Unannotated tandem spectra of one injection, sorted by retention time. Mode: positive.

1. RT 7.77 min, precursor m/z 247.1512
Peak m/z  Abund
80.9160  0.05
124.0618  1.00
125.0635  0.11
148.0656  0.04
189.0954  0.04
247.1544  0.13

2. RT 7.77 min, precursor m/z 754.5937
Peak m/z  Abund
83.0550  0.11
95.0546  0.11
156.0798  0.12
158.0837  0.09
162.1158  0.09
173.9195  0.10
184.8688  0.12
199.1282  0.09
255.1962  0.69
282.8484  0.12
292.9443  0.11
313.2653  0.49
335.2130  0.18
354.8875  0.13
388.1285  0.12
429.1602  0.12
443.2863  0.12
454.2986  0.34
467.2306  0.10
469.3175  0.12
537.4666  0.14
658.5641  0.15
662.5865  0.10
665.4557  0.10
665.5765  0.14
677.5640  0.21
679.5826  0.13
694.5757  0.33
695.5903  0.47
696.5915  0.28
697.5989  0.17
698.5939  0.19
737.6102  0.11
738.5970  0.11
751.5271  0.14
754.5998  1.00

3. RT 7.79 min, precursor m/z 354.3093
Peak m/z  Abund
76.9733  0.21
80.9164  0.05
85.0168  0.06
99.0319  0.08
101.0156  0.07
101.0305  0.06
111.0331  0.08
121.0428  0.07
127.1181  0.06
129.0466  0.10
135.0627  0.10
147.0589  0.24
153.0321  0.05
177.1114  0.08
184.0527  0.06
193.0670  0.06
209.0589  0.05
219.0898  0.07
226.9371  0.06
266.2149  0.06
275.0613  0.05
280.1807  0.09
295.0952  0.06
312.3025  0.06
313.2853  0.16
314.2852  0.05
317.1164  0.05
331.2911  1.00
332.2920  0.41
333.2557  0.06
333.2881  0.05
349.2962  0.07
352.1050  0.06
352.1742  0.06
352.3440  0.05
354.3095  0.61

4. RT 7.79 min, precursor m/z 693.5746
Peak m/z  Abund
138.8844  0.07
142.0961  0.08
182.0816  0.09
193.1041  0.07
204.8889  0.09
279.2547  0.10
287.1295  0.09
294.1225  0.07
299.1174  0.10
326.2343  0.14
326.2831  0.07
354.2745  0.08
393.1363  0.09
395.1566  0.11
407.1212  0.08
411.3477  0.08
437.1470  0.07
449.2466  0.08
469.0229  0.09
488.3037  0.07
504.8247  0.09
524.4998  0.17
525.5056  0.21
527.2025  0.10
534.5237  0.16
547.7958  0.08
552.5356  1.00
553.5357  0.38
554.9922  0.09
576.3793  0.09
610.0883  0.09
676.5660  0.07
689.3734  0.09
690.4412  0.09
691.4844  0.10
693.5806  0.11

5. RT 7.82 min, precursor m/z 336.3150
Peak m/z  Abund
81.0365  0.21
84.0507  0.12
90.9475  0.11
95.0572  0.21
109.0746  0.12
111.0542  0.08
111.0892  0.23
112.0600  0.10
121.0693  0.13
135.0935  0.10
137.1091  0.20
142.1010  0.21
147.0940  0.16
164.8497  0.12
184.1497  0.09
184.8715  0.11
191.0471  0.09
198.1642  0.10
203.0025  0.09
215.8672  0.09
221.0869  0.09
222.2208  0.08
229.9916  0.10
238.2023  0.31
240.2126  0.08
242.8304  0.14
244.8235  0.10
247.1509  0.08
254.2439  0.11
261.2443  0.10
301.2741  0.29
302.2768  0.18
319.2903  1.00
320.2917  0.18
321.3199  0.11
336.3165  0.78

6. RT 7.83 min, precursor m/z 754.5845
Peak m/z  Abund
122.0803  0.26
139.0544  0.27
147.0943  0.26
159.0967  0.33
160.0983  0.25
185.1115  0.35
197.0945  0.25
255.1953  0.67
256.2023  0.62
269.2102  0.25
283.2235  0.26
311.1352  0.26
313.2655  0.84
314.2630  0.28
319.2513  0.31
350.2311  0.29
391.2415  0.25
395.3066  0.37
435.1998  0.25
454.2901  0.84
455.2946  0.34
456.2941  0.48
537.4635  0.65
544.3928  0.27
564.4415  0.26
610.9839  0.52
647.5386  0.35
676.5641  0.51
694.5794  1.00
695.5906  0.45
696.5895  0.34
697.5893  0.52
701.0083  0.26
736.5773  0.36
737.6017  0.30
751.5544  0.46

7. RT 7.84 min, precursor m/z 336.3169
Peak m/z  Abund
81.0376  0.16
83.0194  0.34
83.0542  0.39
84.0495  0.16
85.0734  0.28
95.0560  0.17
97.0733  0.17
98.0749  0.21
106.9811  0.17
107.9358  0.16
110.0771  0.16
111.0583  0.26
119.9290  0.17
123.0873  0.17
124.1000  0.24
137.0317  0.21
149.1099  0.34
163.1277  0.22
179.0457  0.17
184.1451  0.17
184.8683  0.23
193.0641  0.26
198.1736  0.21
207.1650  0.24
238.2153  0.26
249.0344  0.20
291.1462  0.18
294.9917  0.17
296.2790  0.16
301.2776  0.40
303.2897  0.35
317.3140  0.17
319.2890  0.45
321.3269  0.26
334.2972  0.24
336.3156  1.00

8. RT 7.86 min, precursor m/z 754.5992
Peak m/z  Abund
109.0724  0.12
114.0372  0.11
121.0450  0.18
146.0777  0.13
148.0981  0.11
160.0969  0.20
233.1007  0.11
255.1968  0.55
255.9260  0.12
257.2356  0.11
285.2283  0.14
293.1831  0.15
308.9071  0.11
313.2643  0.71
325.1531  0.11
327.2781  0.18
340.1367  0.12
356.1800  0.14
376.2873  0.12
385.2231  0.12
401.1679  0.17
412.3124  0.12
454.2802  0.28
537.4623  0.17
583.2297  0.13
626.5201  0.13
647.5502  0.13
649.5521  0.18
677.5631  0.15
678.5885  0.27
694.5809  0.34
695.5724  0.23
696.5976  0.31
697.5886  0.14
752.9911  0.20
754.5991  1.00

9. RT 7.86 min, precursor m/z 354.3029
Peak m/z  Abund
81.0399  0.09
85.0169  0.08
89.0142  0.11
96.9802  0.04
99.0390  0.13
101.0129  0.21
115.0127  0.08
115.0305  0.07
117.0457  0.09
121.0397  0.12
125.1033  0.08
145.0805  0.07
181.0583  0.08
190.9048  0.08
235.1177  0.09
261.1669  0.05
268.1124  0.07
278.1323  0.05
291.2235  0.06
295.2734  0.08
296.2703  0.09
313.2770  0.30
314.1749  0.06
314.2793  0.05
316.9700  0.07
322.2656  0.09
326.1172  0.05
330.8690  0.08
331.2923  1.00
332.2920  0.09
335.3239  0.08
352.3423  0.05
354.3066  0.57

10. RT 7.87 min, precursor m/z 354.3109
Peak m/z  Abund
74.9950  0.09
76.9748  0.17
81.0359  0.07
85.0156  0.08
89.0118  0.07
97.0168  0.06
99.0330  0.06
99.0504  0.07
101.0150  0.09
107.9441  0.06
112.0503  0.06
113.0510  0.12
123.0378  0.06
128.0693  0.05
131.0647  0.11
147.0585  0.08
154.8563  0.07
179.0869  0.08
184.0603  0.09
196.0964  0.06
238.0994  0.10
247.1586  0.06
295.2535  0.06
295.2765  0.06
297.0796  0.07
310.6719  0.07
311.1275  0.06
311.2672  0.10
313.1437  0.06
313.2824  0.21
331.2924  1.00
332.2971  0.10
333.3011  0.07
342.1997  0.08
352.3399  0.06
354.3101  0.26

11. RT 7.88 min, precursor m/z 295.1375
Peak m/z  Abund
124.0253  0.05
138.0369  0.13
163.0502  0.12
171.9865  0.10
198.9567  0.13
211.9370  0.15
221.0964  0.11
236.0860  0.10
254.2672  0.08
267.1798  0.11
272.7875  0.07
275.1463  0.09
293.1439  0.14
293.1632  0.13
293.2031  0.09
295.1405  1.00

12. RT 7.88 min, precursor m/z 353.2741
Peak m/z  Abund
74.9938  0.10
89.0046  0.06
91.0069  0.07
97.0344  0.06
99.0374  0.07
111.0421  0.07
111.0899  0.06
113.0557  0.17
113.1035  0.06
117.0454  0.06
121.0439  0.07
125.1037  0.07
127.0396  0.07
139.0511  0.06
157.0809  0.06
169.0336  0.07
195.1491  0.06
202.0382  0.07
226.2015  0.07
238.1422  0.07
251.0540  0.08
252.1254  0.09
263.2000  0.06
267.2319  0.06
295.1071  0.07
295.2892  0.06
310.7611  0.06
313.2784  0.42
313.8609  0.06
314.2803  0.07
315.2811  0.09
331.2935  1.00
332.2990  0.23
351.1767  0.18
351.2145  0.11
353.2693  0.18

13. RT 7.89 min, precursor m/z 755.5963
Peak m/z  Abund
143.0997  0.17
145.0831  0.12
147.0576  0.13
147.0943  0.16
161.1077  0.13
165.0877  0.13
232.9966  0.12
255.1959  0.56
256.1986  0.24
299.2528  0.18
313.2608  1.00
314.2687  0.25
327.2814  0.13
329.2349  0.12
338.2979  0.12
342.7621  0.12
347.2706  0.12
449.2748  0.15
454.2783  0.13
455.2930  0.14
533.7469  0.13
538.5338  0.17
620.2823  0.13
647.5488  0.26
649.5569  0.13
657.9508  0.14
676.5612  0.19
677.5685  0.13
694.5876  0.79
695.5889  0.34
696.5417  0.18
696.6433  0.13
697.5982  0.18
736.6605  0.14
738.5922  0.16
755.5949  0.47

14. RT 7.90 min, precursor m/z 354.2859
Peak m/z  Abund
74.9941  0.14
75.9967  0.11
76.9742  0.14
80.9157  0.11
94.9871  0.12
103.0306  0.10
111.0860  0.11
112.0939  0.11
113.0531  0.35
123.0887  0.09
127.0681  0.28
131.0660  0.13
135.0597  0.09
148.0639  0.13
165.0935  0.18
173.1202  0.14
175.0912  0.10
182.0171  0.10
184.8699  0.09
191.0508  0.11
209.0614  0.11
210.1803  0.13
225.0635  0.13
274.2088  0.11
278.1581  0.13
286.8219  0.10
290.1281  0.09
295.1078  0.18
313.2898  0.58
314.2789  0.28
314.3332  0.14
331.2911  1.00
332.1286  0.10
332.3033  0.37
337.1590  0.12
352.2460  0.21

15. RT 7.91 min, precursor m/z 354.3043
Peak m/z  Abund
74.9933  0.08
76.9722  0.10
80.9176  0.21
82.9145  0.07
85.0183  0.07
99.0327  0.15
101.0134  0.08
111.0372  0.08
111.0911  0.11
131.0662  0.09
140.0035  0.10
161.0804  0.07
163.8932  0.08
178.8610  0.07
180.0862  0.08
182.9455  0.09
192.8573  0.08
201.0617  0.10
213.1877  0.09
265.0086  0.09
284.1266  0.08
293.0832  0.07
295.2613  0.09
295.2839  0.08
300.0005  0.07
313.1907  0.09
313.2765  0.33
315.2924  0.08
329.0500  0.10
331.2948  1.00
332.3008  0.22
333.2892  0.18
333.9193  0.09
339.3094  0.07
352.1678  0.17
354.3091  0.46

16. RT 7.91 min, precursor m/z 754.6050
Peak m/z  Abund
133.0747  0.10
135.0549  0.10
139.0692  0.13
161.1110  0.24
163.0153  0.09
171.0860  0.12
173.1109  0.22
223.8645  0.10
255.1965  0.30
269.8482  0.10
271.1432  0.11
271.1974  0.11
313.2623  0.45
346.7919  0.12
348.2159  0.10
421.3474  0.10
454.2813  0.22
454.3377  0.10
457.2111  0.10
501.2357  0.13
527.1202  0.11
589.5223  0.10
593.7681  0.09
638.2233  0.10
673.9713  0.09
676.5725  0.12
677.5876  0.15
678.5770  0.31
694.5995  0.32
695.5842  0.17
696.5904  0.40
697.5750  0.12
736.6058  0.13
740.5845  0.09
752.9730  0.14
754.6019  1.00

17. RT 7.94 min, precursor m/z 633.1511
Peak m/z  Abund
83.0536  0.04
147.0902  0.05
155.0554  0.05
159.0529  0.06
159.0719  0.04
215.1197  0.04
216.9943  0.04
261.0482  0.04
267.1144  0.05
270.9645  0.04
299.1275  0.03
305.8584  0.05
343.1498  0.04
353.1519  0.03
357.0577  0.03
358.0863  0.04
360.7520  0.04
362.0119  0.03
363.1193  0.04
363.7547  0.03
400.2857  0.04
439.7436  0.03
443.1322  0.04
480.8898  0.03
496.4747  0.05
507.1313  0.05
525.5087  0.04
526.6664  0.04
556.3212  0.03
567.0005  0.03
572.0381  0.04
593.0100  0.04
612.4288  0.03
617.4312  0.03
630.5624  0.03
633.1495  1.00

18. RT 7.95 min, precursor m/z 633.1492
Peak m/z  Abund
100.8897  0.02
209.0087  0.03
217.1087  0.02
223.0275  0.02
223.0552  0.02
224.0521  0.03
242.8283  0.02
255.1201  0.02
269.1219  0.02
279.0570  0.02
284.9942  0.02
293.9898  0.02
296.9883  0.03
299.0597  0.02
300.0449  0.02
307.2155  0.02
311.1141  0.02
312.8694  0.02
317.1666  0.02
348.9373  0.02
356.0578  0.02
357.0519  0.02
359.0179  0.02
371.0947  0.02
372.0988  0.03
373.0949  0.02
373.1176  0.02
389.1815  0.02
396.2554  0.02
510.4848  0.02
519.9167  0.02
577.3542  0.02
587.4252  0.02
604.2764  0.02
631.3243  0.02
633.1506  1.00

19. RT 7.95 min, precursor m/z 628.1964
Peak m/z  Abund
134.8596  0.11
150.0268  0.09
184.8660  0.10
200.9319  0.12
207.0168  0.26
211.0788  0.09
216.9208  0.12
223.0475  0.51
225.0358  0.25
225.0558  0.17
226.0292  0.25
232.9277  0.15
239.0247  0.10
249.1412  0.10
266.9805  0.23
281.0317  0.20
281.1096  0.10
295.1318  0.11
297.0822  0.10
300.0474  0.24
301.0563  0.16
313.9369  0.12
352.8896  0.10
355.0605  0.25
356.0729  0.16
357.0540  0.14
371.0919  1.00
372.0937  0.56
373.0925  0.13
430.8966  0.11
469.2186  0.10
569.2549  0.11
623.2026  0.12
625.2910  0.14
626.4373  0.12
626.5516  0.23

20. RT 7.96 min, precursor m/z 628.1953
Peak m/z  Abund
115.0595  0.15
123.0172  0.12
167.0292  0.18
184.8711  0.11
207.0136  0.50
208.0114  0.12
223.0475  0.90
224.0522  0.20
225.0247  0.19
225.0447  0.24
227.0220  0.14
266.9877  0.41
267.9843  0.22
281.0363  0.81
283.0383  0.12
285.0006  0.31
292.1544  0.10
297.0781  0.16
299.0477  0.23
300.0508  0.14
355.0603  0.48
356.0580  0.15
357.0584  0.15
359.0182  0.12
371.0941  1.00
372.0959  0.62
373.0922  0.35
429.0874  0.20
445.1155  0.32
446.1155  0.22
447.1171  0.17
546.9868  0.10
557.4114  0.12
625.5674  0.20
626.4940  0.10
626.5598  0.18

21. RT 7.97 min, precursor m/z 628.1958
Peak m/z  Abund
167.0372  0.07
207.0128  0.14
223.0457  0.57
224.0090  0.05
224.0456  0.10
225.0273  0.24
229.1334  0.07
250.9499  0.09
265.1278  0.06
266.9834  0.24
267.9812  0.07
281.0379  0.20
282.0402  0.06
284.9983  0.22
297.0730  0.22
299.0458  0.11
305.1513  0.06
329.1378  0.05
333.1441  0.06
355.0681  0.28
356.0618  0.20
357.0547  0.14
359.0156  0.06
360.0156  0.06
371.0966  1.00
372.0947  0.50
373.0898  0.24
383.3342  0.09
384.2553  0.06
429.0780  0.12
445.1098  0.27
446.1161  0.12
447.1135  0.08
625.0428  0.08
625.5448  0.06
626.5657  0.13

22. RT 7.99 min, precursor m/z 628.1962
Peak m/z  Abund
147.0395  0.09
166.1082  0.12
177.0697  0.10
207.0149  0.40
223.0442  0.61
225.0229  0.23
248.9727  0.12
266.9865  0.36
268.8160  0.10
281.0362  0.23
287.9812  0.10
297.0684  0.24
299.0445  0.15
301.0491  0.10
322.3108  0.12
324.2863  0.11
334.9436  0.10
336.3166  0.14
340.9989  0.15
355.0634  0.27
356.0587  0.13
357.0588  0.24
359.1352  0.11
371.0937  1.00
372.1104  0.27
373.0958  0.10
374.0980  0.09
381.0929  0.10
384.3696  0.14
445.1112  0.30
447.1198  0.36
503.1185  0.10
519.1242  0.11
625.5569  0.33
626.3717  0.10
626.5447  0.16

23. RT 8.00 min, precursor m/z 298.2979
Peak m/z  Abund
93.0433  0.08
95.0546  0.09
123.0169  0.10
141.0660  0.07
163.0102  0.08
181.0528  0.07
184.0495  0.08
192.8518  0.08
211.1509  0.07
233.2093  0.08
236.1191  0.07
238.0931  0.11
239.2241  0.06
254.2731  0.09
265.7063  0.12
281.0349  0.06
282.1013  0.05
283.0296  0.06
298.2985  1.00

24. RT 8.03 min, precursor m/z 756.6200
Peak m/z  Abund
117.0600  0.10
119.0579  0.11
146.9770  0.09
161.1112  0.08
175.1268  0.07
177.1384  0.07
178.1120  0.10
179.0822  0.08
215.1701  0.08
217.0505  0.08
255.1954  0.35
287.1102  0.07
297.1279  0.10
299.2562  0.11
303.1054  0.09
313.2650  0.56
327.0412  0.08
377.1148  0.08
424.8611  0.07
454.2856  0.26
464.2794  0.08
508.9799  0.07
536.1724  0.08
558.3736  0.09
620.8859  0.09
637.2280  0.09
677.5869  0.11
678.5706  0.07
694.5797  0.54
695.5768  0.34
696.5968  0.29
697.5927  0.13
698.6108  0.16
714.9829  0.11
754.6025  1.00
756.6213  0.65

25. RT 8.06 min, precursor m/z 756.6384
Peak m/z  Abund
109.0738  0.08
137.1097  0.11
147.0943  0.17
157.0813  0.10
161.1145  0.22
173.1126  0.08
181.0626  0.12
187.1286  0.08
197.1224  0.09
255.1968  0.30
311.1398  0.12
313.2656  0.33
314.2757  0.13
314.7728  0.08
327.2752  0.10
337.1989  0.13
429.1846  0.09
454.3242  0.11
459.8199  0.09
463.1512  0.10
468.3093  0.14
598.3912  0.10
618.0745  0.09
647.5267  0.09
650.5760  0.13
676.5541  0.19
678.5820  0.15
681.5697  0.10
694.5799  0.85
695.5728  0.16
696.5949  0.26
697.6074  0.12
701.5856  0.09
738.5998  0.16
754.2970  0.09
754.6004  1.00

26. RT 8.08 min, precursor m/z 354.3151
Peak m/z  Abund
74.9955  0.11
82.9155  0.08
83.0535  0.09
89.0113  0.13
94.9859  0.19
99.0322  0.21
100.0471  0.09
113.0558  0.32
116.0393  0.07
123.0531  0.09
125.0562  0.10
127.0699  0.08
129.0466  0.10
148.0691  0.11
151.0399  0.09
153.1039  0.07
181.0642  0.08
196.0901  0.10
219.1205  0.15
224.0827  0.11
236.1164  0.09
237.0948  0.15
258.2156  0.08
265.1233  0.11
272.8568  0.13
293.1226  0.08
311.9086  0.08
313.2852  0.19
314.2839  0.16
331.2937  1.00
332.2966  0.19
333.2948  0.12
340.8173  0.09
349.3107  0.12
352.1680  0.09
354.3119  0.52

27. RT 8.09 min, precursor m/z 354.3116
Peak m/z  Abund
74.9943  0.07
76.9717  0.07
78.9888  0.04
83.0522  0.04
85.0145  0.06
94.9859  0.10
101.0108  0.04
107.0291  0.07
111.0855  0.04
113.0493  0.07
117.0479  0.04
121.0415  0.08
123.0162  0.03
131.0514  0.04
131.0651  0.06
151.1272  0.04
157.0594  0.04
177.0670  0.04
195.1150  0.04
223.0787  0.05
224.0737  0.04
233.0943  0.03
236.1113  0.04
241.0598  0.04
285.2455  0.04
295.2676  0.11
310.3177  0.05
313.2815  0.32
314.2877  0.08
331.2914  1.00
332.2935  0.29
333.3008  0.04
349.2914  0.04
352.1247  0.06
352.2190  0.04
354.3091  0.76

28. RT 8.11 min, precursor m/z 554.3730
Peak m/z  Abund
80.9160  0.11
162.9745  0.11
165.0913  0.17
167.0117  0.10
167.0572  0.13
181.0794  0.11
183.0825  0.11
191.9580  0.11
213.9711  0.11
217.1784  0.19
231.0390  0.15
254.0282  0.13
282.2635  0.11
283.0194  0.17
291.1522  0.10
292.2198  0.12
295.2815  0.10
296.1108  0.15
312.1392  0.12
313.1591  0.13
325.1578  0.12
341.1584  0.11
356.0619  0.16
380.3395  0.11
387.3224  0.15
473.4278  0.10
494.4605  0.10
521.2198  0.10
533.4407  0.12
551.2298  0.16
551.2815  0.19
551.5549  0.11
551.6282  1.00
552.5137  0.16
552.6327  0.28
554.3705  0.42

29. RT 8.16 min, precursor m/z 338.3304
Peak m/z  Abund
82.9135  0.04
85.0312  0.06
97.0747  0.05
101.0404  0.06
107.0562  0.05
109.0740  0.06
112.0537  0.05
114.0686  0.06
121.0745  0.04
135.0929  0.15
137.0706  0.05
138.8857  0.06
139.0880  0.04
142.0976  0.05
170.9599  0.06
173.0687  0.06
184.8669  0.08
194.0714  0.05
196.1560  0.05
196.1925  0.05
198.1627  0.07
205.1783  0.05
207.1987  0.05
209.0642  0.05
212.1810  0.12
215.1281  0.05
217.0945  0.05
226.1993  0.13
239.2233  0.06
254.2334  0.13
263.1511  0.06
264.2568  0.05
301.2797  0.06
303.2973  0.08
321.3043  0.21
338.3319  1.00

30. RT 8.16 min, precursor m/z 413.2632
Peak m/z  Abund
80.9169  0.07
82.9135  0.07
97.0361  0.08
124.0937  0.07
130.0531  0.07
137.0296  0.05
144.9010  0.06
148.9119  0.05
150.0833  0.07
169.0643  0.06
175.0707  0.06
208.8754  0.06
218.0003  0.09
221.1025  0.11
225.1001  0.06
235.1141  0.06
239.1130  0.07
252.8575  0.06
261.0899  0.06
269.1143  0.07
272.8662  0.09
273.0524  0.06
276.6975  0.09
278.0934  0.05
282.1313  0.07
301.1056  0.07
343.7341  0.08
353.1704  0.06
365.8549  0.08
371.1490  0.06
392.9575  0.07
396.3098  0.07
411.0891  0.09
411.2115  0.20
411.2818  0.08
413.2610  1.00

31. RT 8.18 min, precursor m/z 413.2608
Peak m/z  Abund
82.9139  0.04
97.0356  0.03
99.0503  0.04
107.9263  0.03
112.0663  0.04
129.0276  0.03
151.0856  0.02
181.0662  0.04
183.0425  0.03
186.0635  0.04
191.0208  0.03
191.0598  0.04
193.0562  0.04
206.8819  0.03
242.2344  0.03
254.0963  0.02
263.1094  0.03
269.0923  0.03
275.1613  0.03
277.2003  0.03
301.1286  0.12
305.1234  0.02
313.1632  0.02
313.2595  0.05
335.0270  0.04
337.1420  0.02
342.1603  0.03
352.8872  0.04
353.0242  0.03
353.1135  0.03
411.1893  0.09
411.3314  0.02
413.2589  1.00

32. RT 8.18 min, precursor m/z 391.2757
Peak m/z  Abund
109.0701  0.06
113.1069  0.10
115.0491  0.06
131.0496  0.06
149.0007  1.00
150.0023  0.12
151.0105  0.07
163.0522  0.06
167.0147  0.24
168.0224  0.05
174.9319  0.04
184.8705  0.06
191.0499  0.08
207.9427  0.14
221.0652  0.10
223.0798  0.12
257.8171  0.04
274.9427  0.06
291.1397  0.06
297.1139  0.05
335.7239  0.08
364.3125  0.05
375.2842  0.06
388.8946  0.07
389.2603  0.04

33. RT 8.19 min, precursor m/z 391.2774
Peak m/z  Abund
80.9163  0.15
107.9387  0.06
109.0720  0.09
113.1095  0.13
121.0615  0.06
121.0769  0.10
139.9930  0.09
149.0022  1.00
149.9998  0.07
150.1186  0.07
167.0148  0.11
168.0243  0.11
171.0830  0.07
193.0581  0.06
196.0871  0.07
202.9730  0.08
207.0107  0.08
223.0472  0.12
270.9868  0.09
281.1629  0.08
293.1759  0.08
297.1174  0.07
304.8336  0.08
304.9215  0.08
331.1913  0.10
359.2120  0.11
376.2154  0.07
389.3006  0.05
389.3234  0.06

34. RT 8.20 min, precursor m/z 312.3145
Peak m/z  Abund
79.9882  0.04
83.0536  0.03
85.0714  0.03
95.0564  0.02
97.0705  0.03
102.0676  0.05
109.0728  0.03
116.0807  0.02
119.0562  0.03
123.0622  0.03
128.0759  0.03
135.0890  0.03
138.0392  0.02
153.1036  0.02
169.0782  0.02
179.0497  0.02
184.8670  0.04
194.0708  0.03
199.0749  0.02
202.8628  0.03
221.1040  0.03
237.1004  0.02
241.0387  0.02
244.8267  0.02
250.2130  0.02
253.1261  0.02
256.9308  0.02
268.2451  0.02
272.8652  0.02
273.1562  0.02
293.2698  0.04
310.2998  0.11
312.3154  1.00

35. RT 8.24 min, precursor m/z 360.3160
Peak m/z  Abund
82.9129  0.04
97.0337  0.02
124.0174  0.03
137.0316  0.05
145.0424  0.03
148.9700  0.03
149.1088  0.02
149.1226  0.02
162.8890  0.03
173.0259  0.04
177.1051  0.07
182.8555  0.04
190.8832  0.04
191.0493  0.03
216.9797  0.04
221.0957  0.02
233.0258  0.03
296.8964  0.04
313.7554  0.04
315.1187  0.04
327.1341  0.02
341.2685  0.02
360.3133  1.00

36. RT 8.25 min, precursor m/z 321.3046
Peak m/z  Abund
83.0543  0.12
93.0410  0.21
95.0579  0.10
107.0586  0.12
109.0773  0.10
111.0881  0.11
139.1279  0.11
186.9738  0.08
193.0622  0.05
223.9406  0.09
235.0958  0.12
236.0745  0.10
236.1056  0.09
248.0164  0.09
264.1491  0.06
271.2677  0.10
273.1301  0.14
281.0712  0.06
287.1408  0.05
301.1345  0.08
303.2941  0.14
319.2054  0.09
321.3037  1.00

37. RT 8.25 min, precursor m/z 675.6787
Peak m/z  Abund
97.0743  0.04
107.0565  0.04
111.0524  0.05
114.0627  0.06
119.0617  0.04
123.0171  0.05
126.0735  0.04
127.0300  0.05
151.1235  0.04
180.0855  0.04
184.0572  0.05
195.1913  0.04
203.0111  0.04
221.1067  0.04
221.2040  0.06
237.0933  0.04
248.0388  0.03
254.2242  0.03
312.2783  0.04
321.3055  0.10
338.3317  1.00
339.3326  0.21
340.3448  0.06
363.3239  0.05
394.2220  0.04
441.2013  0.04
460.2702  0.04
471.2382  0.04
488.2170  0.05
498.8319  0.04
538.5144  0.16
562.3447  0.04
605.4567  0.04
672.5417  0.05
673.3785  0.06
673.5524  0.05

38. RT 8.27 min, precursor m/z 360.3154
Peak m/z  Abund
80.9130  0.03
96.9816  0.03
107.0166  0.05
149.0060  0.07
182.8708  0.05
185.1227  0.03
185.8652  0.05
190.0416  0.06
210.0687  0.06
213.1045  0.04
259.0832  0.04
273.0642  0.04
283.1530  0.05
299.1443  0.05
312.3029  0.02
360.3160  1.00

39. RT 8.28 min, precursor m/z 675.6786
Peak m/z  Abund
82.0406  0.06
85.0683  0.07
95.0556  0.08
97.0358  0.06
99.0152  0.07
99.0465  0.06
117.0669  0.09
123.0892  0.13
125.0695  0.08
135.0739  0.07
153.1455  0.06
167.9026  0.06
181.0867  0.05
185.0905  0.05
191.1606  0.07
216.9127  0.07
225.1411  0.05
246.8873  0.05
250.0210  0.09
267.1692  0.07
270.2662  0.09
290.1093  0.06
312.2796  0.06
317.9549  0.06
321.3060  0.09
338.3338  1.00
339.3390  0.27
340.3477  0.09
361.9478  0.06
386.9770  0.05
427.1489  0.06
488.4655  0.10
517.5360  0.07
538.5146  0.31
673.3720  0.09
673.4913  0.10

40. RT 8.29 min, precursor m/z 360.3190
Peak m/z  Abund
80.9135  0.18
83.0519  0.10
96.8955  0.09
107.9377  0.09
116.0467  0.08
124.0558  0.09
158.9411  0.08
184.8689  0.07
185.8707  0.07
189.0708  0.04
190.8717  0.11
195.1197  0.07
204.9619  0.08
205.0445  0.07
230.1763  0.06
273.0938  0.04
297.1051  0.07
298.1260  0.08
298.7908  0.07
300.1604  0.07
303.1067  0.07
353.8178  0.06
360.3146  1.00

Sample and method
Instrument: maXis
This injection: run type: blank
Project: 20200205 FecalKit LCMS Evaluation
